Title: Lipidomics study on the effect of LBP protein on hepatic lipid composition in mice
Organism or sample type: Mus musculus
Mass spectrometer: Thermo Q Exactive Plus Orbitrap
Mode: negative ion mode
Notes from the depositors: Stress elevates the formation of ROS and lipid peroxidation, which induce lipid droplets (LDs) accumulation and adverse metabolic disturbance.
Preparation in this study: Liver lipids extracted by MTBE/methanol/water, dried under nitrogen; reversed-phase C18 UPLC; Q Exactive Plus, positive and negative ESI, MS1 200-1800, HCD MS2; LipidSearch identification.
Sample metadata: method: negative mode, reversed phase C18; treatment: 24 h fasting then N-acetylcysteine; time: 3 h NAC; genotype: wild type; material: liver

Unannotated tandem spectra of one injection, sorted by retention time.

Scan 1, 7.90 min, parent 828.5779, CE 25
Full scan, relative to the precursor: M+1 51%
144.0561(0.04)
255.2326(0.39)
256.2352(0.06)
259.2423(0.05)
279.2314(0.12)
281.2268(0.25)
283.3445(0.04)
301.2305(0.21)
302.2208(0.09)
303.2319(1.00)
304.2332(0.05)
305.2366(0.04)
325.2173(0.24)
327.2322(0.04)
365.2670(0.05)
452.2775(0.08)
482.3234(0.09)
546.3703(0.04)
760.4952(0.46)
766.5339(0.04)
768.5525(0.83)
828.5684(0.18)

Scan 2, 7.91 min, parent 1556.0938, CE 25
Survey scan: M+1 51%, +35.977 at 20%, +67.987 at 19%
75.4102(0.03)
82.2802(0.03)
93.9083(0.04)
207.0692(0.03)
235.7370(0.03)
253.2170(0.28)
279.2328(0.80)
281.2493(0.04)
330.6676(0.03)
460.2844(0.03)
478.2967(0.06)
740.5242(1.00)
800.5506(0.07)
1065.5020(0.04)
1151.6277(0.03)
1518.7487(0.03)

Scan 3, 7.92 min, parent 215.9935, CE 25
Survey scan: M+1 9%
144.0087(0.02)
215.9930(1.00)

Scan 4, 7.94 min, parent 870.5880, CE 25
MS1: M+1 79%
101.9263(0.08)
112.9844(0.46)
167.1072(0.15)
283.2657(0.48)
301.2131(0.17)
319.2269(0.52)
508.3437(0.21)
699.2763(0.09)
711.4682(0.08)
810.5660(1.00)

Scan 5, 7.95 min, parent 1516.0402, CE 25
87.6524(0.20)
89.3116(0.17)
103.3645(0.14)
133.0432(0.15)
245.0935(0.15)
248.8306(0.14)
255.2336(0.85)
256.2360(0.26)
280.2377(0.18)
281.2270(0.69)
282.2301(0.23)
301.2334(0.28)
303.2340(0.23)
325.2171(0.52)
398.0400(0.16)
578.3926(0.17)
723.1583(0.16)
760.5007(1.00)
760.6276(0.25)
761.4999(0.96)
885.5464(0.17)

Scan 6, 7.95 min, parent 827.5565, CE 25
168.0430(0.03)
255.2332(0.03)
256.2357(0.03)
279.2331(1.00)
280.2365(0.67)
301.2173(0.03)
302.2211(0.05)
303.2292(0.06)
304.2334(0.04)
504.3080(0.04)
505.3152(0.04)
766.5372(0.04)
767.5425(0.68)

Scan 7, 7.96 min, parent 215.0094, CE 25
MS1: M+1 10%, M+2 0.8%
214.9611(0.01)
214.9706(0.01)
215.0094(1.00)
215.0587(0.01)
215.1280(0.01)

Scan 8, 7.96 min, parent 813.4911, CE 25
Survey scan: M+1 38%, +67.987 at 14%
152.9948(0.05)
241.2168(0.03)
255.2326(0.26)
279.2328(0.76)
301.2262(0.03)
303.2326(0.07)
304.2356(0.05)
329.2486(0.03)
330.2527(0.03)
391.2261(0.03)
483.2729(0.04)
745.5029(1.00)
753.5282(0.02)

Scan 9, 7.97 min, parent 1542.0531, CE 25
84.5691(0.08)
118.0427(0.09)
253.2157(0.11)
255.2330(0.60)
279.2341(0.14)
281.2260(0.49)
301.2303(0.30)
303.2335(0.24)
314.5886(0.09)
325.2163(0.32)
327.2329(0.22)
650.7667(0.10)
760.4922(1.00)
761.5067(0.14)
786.5096(0.23)

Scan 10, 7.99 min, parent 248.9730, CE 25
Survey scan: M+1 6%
248.9730(1.00)
249.0364(0.01)
249.1500(0.01)

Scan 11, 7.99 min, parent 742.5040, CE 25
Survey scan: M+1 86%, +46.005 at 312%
90.9580(0.03)
98.0422(0.03)
188.1764(0.04)
253.2185(0.06)
254.2199(0.05)
255.2334(0.34)
277.2164(0.10)
278.2188(0.09)
279.2326(1.00)
280.2349(0.17)
281.2411(0.08)
301.2168(0.12)
742.5139(0.65)

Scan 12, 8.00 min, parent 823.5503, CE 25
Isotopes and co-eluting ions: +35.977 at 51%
152.9951(0.03)
281.2485(1.00)
331.2642(0.85)
823.5499(0.52)

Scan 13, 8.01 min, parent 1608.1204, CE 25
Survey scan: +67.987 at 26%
85.1702(0.02)
279.2329(1.00)
504.3108(0.06)
766.5400(0.69)
826.5596(0.03)

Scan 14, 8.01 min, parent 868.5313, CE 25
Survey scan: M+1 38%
87.0078(0.17)
112.9847(1.00)
255.2335(0.10)
279.2319(0.06)
301.2153(0.17)
303.2341(0.13)
635.5916(0.05)
868.5392(0.21)

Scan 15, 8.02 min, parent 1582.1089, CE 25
82.2796(0.02)
85.1701(0.03)
95.0151(0.02)
115.2719(0.02)
143.5788(0.02)
147.9879(0.02)
168.0403(0.04)
173.0342(0.02)
253.2173(0.06)
255.2337(0.13)
277.2171(0.34)
279.2329(1.00)
321.3718(0.02)
362.2869(0.02)
478.2947(0.02)
504.3087(0.04)
740.5247(0.62)
766.5396(0.69)
800.5390(0.05)

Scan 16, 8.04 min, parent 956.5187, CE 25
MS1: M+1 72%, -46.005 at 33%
110.9340(0.05)
146.9606(0.34)
154.0251(0.05)
160.1083(0.06)
174.9554(1.00)
301.2295(0.20)

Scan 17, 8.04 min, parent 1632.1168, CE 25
79.3632(0.11)
98.2710(0.12)
115.7465(0.13)
233.0654(0.11)
279.2332(1.00)
280.2367(0.19)
301.2191(0.60)
303.2332(0.38)
312.2654(0.10)
375.8124(0.11)
470.1740(0.12)
766.5408(0.39)
767.5486(0.34)
790.5396(0.36)
791.5420(0.41)
1056.5994(0.15)

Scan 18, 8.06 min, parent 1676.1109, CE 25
79.0918(0.07)
87.3453(0.06)
112.9846(1.00)
144.9098(0.07)
204.7200(0.06)
208.3023(0.06)
211.4733(0.06)
226.5494(0.10)
226.5717(0.11)
261.7037(0.07)
279.2327(0.25)
301.2335(0.14)
766.5386(0.11)
767.5439(0.10)
871.5286(0.10)
1074.2817(0.07)
1124.6515(0.07)
1131.0927(0.06)

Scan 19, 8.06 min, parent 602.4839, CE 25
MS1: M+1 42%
161.1904(0.04)
200.9500(0.03)
301.2127(0.20)
472.0189(0.03)
602.4839(1.00)

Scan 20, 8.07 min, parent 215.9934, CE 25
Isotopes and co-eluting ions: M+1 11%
144.0078(0.02)
172.0031(0.01)
215.9929(1.00)

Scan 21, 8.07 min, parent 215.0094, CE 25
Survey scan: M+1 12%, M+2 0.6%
214.9612(0.01)
214.9706(0.01)
215.0094(1.00)
215.0485(0.01)
215.0588(0.01)
215.1275(0.01)

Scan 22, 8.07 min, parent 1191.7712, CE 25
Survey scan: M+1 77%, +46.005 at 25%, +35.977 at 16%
205.1593(0.18)
221.1542(0.60)
222.1576(0.04)
275.1660(0.06)
277.1811(0.25)
315.1075(0.03)
389.2333(0.12)
437.2561(0.03)
479.2642(0.10)
491.2637(0.04)
533.2755(0.23)
607.4013(0.33)
655.4222(0.06)
697.4330(0.28)
709.4320(0.07)
751.4444(0.33)
763.4489(0.03)
914.5871(0.04)
915.5998(1.00)
968.5923(0.04)
969.6099(0.79)
1191.7646(0.11)

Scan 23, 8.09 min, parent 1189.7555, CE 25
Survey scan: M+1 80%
149.9385(0.04)
220.1470(0.05)
221.1544(1.00)
229.1593(0.03)
231.0163(0.03)
257.1542(0.13)
273.1515(0.05)
275.1677(0.05)
297.3512(0.03)
301.2211(0.03)
605.3846(0.03)
621.7513(0.03)
630.8718(0.03)
729.2864(0.03)
913.5858(0.76)
967.5947(0.99)
1189.7592(0.73)

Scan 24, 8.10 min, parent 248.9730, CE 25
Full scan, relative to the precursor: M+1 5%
248.9111(0.01)
248.9730(1.00)
249.0343(0.01)

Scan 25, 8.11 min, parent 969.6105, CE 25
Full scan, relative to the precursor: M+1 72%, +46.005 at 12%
83.0126(0.03)
95.0128(0.06)
205.1593(0.20)
259.1693(0.02)
277.1819(0.03)
301.2236(0.02)
315.1081(0.06)
491.2644(0.06)
533.2758(0.51)
545.2728(0.03)
709.4322(0.07)
751.4433(0.61)
763.4434(0.07)
969.6109(1.00)

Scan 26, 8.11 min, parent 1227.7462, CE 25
205.1595(0.06)
221.1542(0.61)
277.1805(0.09)
452.2346(0.05)
497.4149(0.06)
517.3787(0.05)
607.4023(0.17)
697.4308(0.11)
751.4363(0.17)
754.3650(0.06)
915.6016(1.00)
969.6127(0.95)
1205.4503(0.06)

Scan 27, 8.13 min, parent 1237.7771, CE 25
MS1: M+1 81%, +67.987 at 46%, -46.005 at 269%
79.9339(0.36)
257.2397(0.39)
301.2189(1.00)
443.2853(0.31)
553.1509(0.31)
635.8305(0.29)
751.4526(0.35)
757.2567(0.30)
915.5944(0.73)
969.6052(0.57)
1069.1595(0.32)

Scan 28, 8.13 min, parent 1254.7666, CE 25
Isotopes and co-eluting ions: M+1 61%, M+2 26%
78.6714(0.62)
138.7765(0.59)
155.7484(0.55)
229.3781(1.00)
585.6833(0.71)
614.1995(0.61)

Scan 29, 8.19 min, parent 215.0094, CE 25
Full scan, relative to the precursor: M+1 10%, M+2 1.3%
214.9597(0.01)
215.0093(1.00)
215.1273(0.01)

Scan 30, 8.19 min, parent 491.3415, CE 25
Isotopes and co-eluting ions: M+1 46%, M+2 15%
301.2275(0.02)
433.2632(1.00)

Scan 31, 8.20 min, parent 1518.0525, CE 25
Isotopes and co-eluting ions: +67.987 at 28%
87.3837(0.03)
144.9009(0.03)
160.9171(0.04)
168.0513(0.04)
198.5464(0.03)
255.2332(0.05)
259.2428(0.08)
279.2328(0.41)
300.9225(0.03)
301.2222(0.06)
303.2327(1.00)
307.4622(0.03)
327.2296(0.04)
370.0568(0.03)
476.2774(0.11)
736.4874(0.11)
762.5075(0.83)
1292.0680(0.04)

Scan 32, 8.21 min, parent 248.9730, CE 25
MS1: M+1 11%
248.9730(1.00)
249.0356(0.01)

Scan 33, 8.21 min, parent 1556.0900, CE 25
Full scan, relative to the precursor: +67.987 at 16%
82.2796(0.03)
168.0422(0.02)
255.2328(0.29)
277.2171(0.89)
301.2212(0.02)
480.3093(0.08)
740.5242(1.00)
800.5466(0.04)

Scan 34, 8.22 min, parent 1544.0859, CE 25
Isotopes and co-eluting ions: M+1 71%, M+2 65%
78.6794(0.03)
80.9468(0.04)
81.4369(0.03)
105.8035(0.04)
187.1010(0.03)
224.0697(0.04)
241.2170(0.27)
255.2324(0.25)
258.8942(0.04)
277.2175(0.79)
279.2332(0.79)
301.2060(0.06)
301.2405(0.07)
303.2325(0.06)
329.2483(0.09)
480.3121(0.06)
728.5248(1.00)
740.5233(0.91)
788.5311(0.14)
800.5354(0.07)

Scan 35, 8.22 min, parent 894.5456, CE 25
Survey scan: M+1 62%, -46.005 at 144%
91.0046(0.07)
97.0874(0.07)
112.9845(1.00)
114.8818(0.08)
168.0665(0.07)
255.2324(0.16)
301.2261(0.39)
327.2323(0.11)
762.5042(0.12)
834.5701(0.12)
894.5478(0.13)

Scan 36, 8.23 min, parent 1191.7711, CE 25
158.0300(0.23)
159.0547(0.18)
181.1694(0.20)
221.1549(0.44)
301.2244(0.72)
353.7242(0.20)
533.2832(0.26)
751.4420(0.23)
915.6063(0.39)
916.6113(1.00)
969.6155(0.28)
970.6036(0.67)
976.7447(0.28)

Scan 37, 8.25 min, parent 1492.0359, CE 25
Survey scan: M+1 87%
104.8730(0.13)
126.1380(0.13)
232.9776(0.15)
255.2337(0.43)
257.2271(0.20)
301.2076(0.29)
301.2426(0.27)
421.7525(0.15)
617.8144(0.13)
736.4932(1.00)

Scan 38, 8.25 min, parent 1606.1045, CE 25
82.2803(0.04)
87.8376(0.04)
168.0431(0.06)
224.0692(0.05)
255.2328(0.77)
256.2358(0.15)
277.1818(0.03)
277.2172(1.00)
278.2203(0.25)
283.2427(0.20)
284.2480(0.06)
301.2007(0.04)
301.2373(0.04)
327.2326(0.62)
328.2358(0.18)
480.3098(0.17)
481.3151(0.07)
740.5250(0.74)
741.5281(0.58)
790.5394(0.74)
791.5425(0.81)
801.5566(0.04)

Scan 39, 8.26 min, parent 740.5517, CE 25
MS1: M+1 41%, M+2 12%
152.9953(0.02)
168.0432(0.03)
224.0690(0.02)
241.2171(0.10)
255.2327(0.35)
277.2172(1.00)
279.2333(0.03)
288.2925(0.29)
480.3091(0.07)

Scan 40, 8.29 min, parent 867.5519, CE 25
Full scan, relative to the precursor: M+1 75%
143.8399(0.29)
255.2323(0.40)
301.2043(1.00)
301.2464(0.88)
327.2318(0.57)
404.2004(0.36)
507.2956(0.32)
649.2075(0.32)
790.5344(0.40)

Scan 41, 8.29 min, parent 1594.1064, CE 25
75.0804(0.10)
117.9355(0.10)
127.2307(0.10)
170.0225(0.10)
241.2180(0.28)
255.2335(0.45)
260.7101(0.10)
279.2333(1.00)
280.2381(0.22)
283.2439(0.29)
284.2469(0.12)
327.2326(0.48)
328.2360(0.16)
522.3923(0.10)
576.1436(0.10)
603.5903(0.11)
728.5251(0.71)
729.5287(0.80)
735.2419(0.11)
790.5398(0.75)
791.5408(0.79)
1562.7852(0.14)

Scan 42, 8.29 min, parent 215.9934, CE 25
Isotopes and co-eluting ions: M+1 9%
144.0079(0.02)
215.9931(1.00)

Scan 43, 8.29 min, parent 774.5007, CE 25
140.0112(0.03)
152.9959(0.03)
229.1967(0.03)
251.2010(0.04)
255.2326(0.03)
267.2327(0.30)
279.2329(0.27)
279.2661(0.02)
280.2362(0.18)
281.2121(0.03)
281.2485(1.00)
281.3009(0.02)
282.2519(0.73)
283.2391(0.08)
283.2649(0.16)
284.2682(0.17)
301.2013(0.03)
301.2391(0.02)
327.2324(0.36)
464.2776(0.06)
714.5071(0.04)

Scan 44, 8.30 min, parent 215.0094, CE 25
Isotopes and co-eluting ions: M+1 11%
214.9611(0.01)
215.0095(1.00)
215.0484(0.01)
215.0588(0.01)
215.1285(0.01)

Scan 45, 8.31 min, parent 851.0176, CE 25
168.0426(0.07)
224.0693(0.04)
229.1953(0.04)
255.2329(0.74)
256.2362(0.10)
283.2432(0.38)
284.2461(0.06)
327.2329(1.00)
328.2364(0.22)
462.2988(0.02)
480.3101(0.19)
481.3139(0.04)
790.5400(0.61)
791.5436(0.40)

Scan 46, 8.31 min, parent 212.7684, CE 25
78.7866(0.75)
103.8148(0.74)
119.1059(0.80)
169.1229(1.00)

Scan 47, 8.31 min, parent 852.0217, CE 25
78.9578(0.02)
87.9484(0.04)
168.0426(0.08)
224.0685(0.06)
229.1959(0.06)
230.1987(0.03)
255.2329(0.77)
256.2363(0.41)
257.2390(0.03)
283.2431(0.34)
284.2468(0.28)
285.2509(0.03)
301.2274(0.03)
327.2331(0.86)
328.2364(0.78)
329.2387(0.07)
463.3026(0.03)
480.3088(0.14)
481.3125(0.14)
790.5439(0.06)
791.5436(1.00)
792.5468(0.32)

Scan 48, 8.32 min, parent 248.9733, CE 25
248.9730(1.00)
249.0354(0.01)
249.1493(0.01)

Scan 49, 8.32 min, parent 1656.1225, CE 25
87.8368(0.04)
168.0427(0.02)
229.1958(0.03)
255.2328(0.35)
283.2430(0.20)
327.2328(0.58)
480.3094(0.10)
790.5391(1.00)
850.5604(0.04)

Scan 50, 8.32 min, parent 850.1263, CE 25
168.0424(0.04)
224.0697(0.04)
229.1957(0.05)
255.2328(0.64)
283.2431(0.37)
327.2327(1.00)
462.3005(0.03)
480.3098(0.19)
790.5394(0.88)

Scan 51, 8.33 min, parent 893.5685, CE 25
87.0075(0.31)
88.0029(1.00)
94.1302(0.03)
127.9463(0.03)
184.8313(0.03)
243.9440(0.03)
255.2322(0.05)
301.2059(0.06)
301.2376(0.04)
327.2323(0.06)
397.4422(0.03)
473.4216(0.03)
584.5280(0.03)
790.5466(0.06)

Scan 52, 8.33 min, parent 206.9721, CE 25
80.9053(0.02)
118.9918(0.12)
121.0287(0.05)
162.9822(1.00)
170.9089(0.02)
206.9723(0.42)

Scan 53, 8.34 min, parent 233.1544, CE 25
159.0660(0.11)
233.1545(1.00)

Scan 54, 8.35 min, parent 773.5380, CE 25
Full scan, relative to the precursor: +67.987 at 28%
279.2329(0.13)
281.2485(1.00)
283.2656(0.12)
301.2190(0.03)
327.2314(0.05)
773.5332(0.39)

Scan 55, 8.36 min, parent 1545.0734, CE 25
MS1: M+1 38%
279.2329(1.00)
280.2363(0.25)
476.2778(0.04)
738.5095(0.31)
739.5125(0.25)

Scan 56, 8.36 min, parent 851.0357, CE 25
87.9486(0.02)
168.0427(0.07)
224.0685(0.05)
229.1965(0.06)
255.2329(0.75)
256.2362(0.12)
283.2431(0.39)
284.2465(0.07)
327.2330(1.00)
328.2365(0.22)
462.3005(0.03)
480.3093(0.19)
481.3153(0.05)
790.5403(0.60)
791.5433(0.48)

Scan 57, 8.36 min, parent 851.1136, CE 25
78.9577(0.02)
87.9483(0.03)
168.0421(0.06)
224.0685(0.05)
229.1963(0.05)
255.2330(0.82)
256.2366(0.19)
283.2433(0.39)
284.2464(0.16)
327.2330(1.00)
328.2364(0.45)
462.2986(0.02)
480.3095(0.19)
481.3143(0.08)
790.5410(0.38)
791.5436(0.94)

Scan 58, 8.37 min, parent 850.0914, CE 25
168.0417(0.05)
224.0681(0.03)
229.1950(0.05)
255.2328(0.65)
283.2430(0.37)
327.2328(1.00)
462.2971(0.02)
480.3103(0.17)
790.5394(0.90)

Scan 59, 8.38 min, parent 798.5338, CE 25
230.0686(0.15)
279.2328(0.24)
303.2313(0.21)
305.2486(0.10)
307.2638(0.43)
308.2679(0.28)
355.0785(0.12)
798.5350(1.00)

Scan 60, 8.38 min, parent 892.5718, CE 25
87.0077(1.00)
144.8972(0.12)
203.7801(0.11)
255.2336(0.28)
267.9667(0.14)
300.0814(0.11)
327.2328(0.18)
417.8638(0.12)
820.5198(0.13)

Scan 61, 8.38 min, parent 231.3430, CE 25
96.9163(0.16)
99.9247(0.57)
112.8557(0.17)
115.9198(0.54)
116.9277(0.28)
143.9504(0.29)
144.9000(0.20)
144.9227(0.21)
175.9411(0.37)
186.9329(0.30)
187.9408(1.00)

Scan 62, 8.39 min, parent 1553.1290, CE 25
76.3931(0.03)
76.5045(0.03)
78.9579(0.03)
168.0424(0.09)
255.2329(0.04)
327.2329(0.05)
687.5450(1.00)
688.5485(0.79)
790.5401(0.07)
791.5432(0.08)

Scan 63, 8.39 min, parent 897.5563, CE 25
152.9946(0.08)
229.2034(0.04)
255.2338(0.22)
256.2363(0.22)
257.2401(0.06)
283.2425(0.12)
284.2472(0.14)
285.2505(0.05)
303.2330(0.04)
327.2333(0.26)
328.2364(0.30)
329.2397(0.17)
330.2425(0.08)
425.8382(0.04)
453.2831(0.05)
763.5161(0.09)
764.5203(0.10)
765.5187(0.49)
791.5435(0.07)
807.5369(0.03)
837.5497(0.04)
897.5587(1.00)
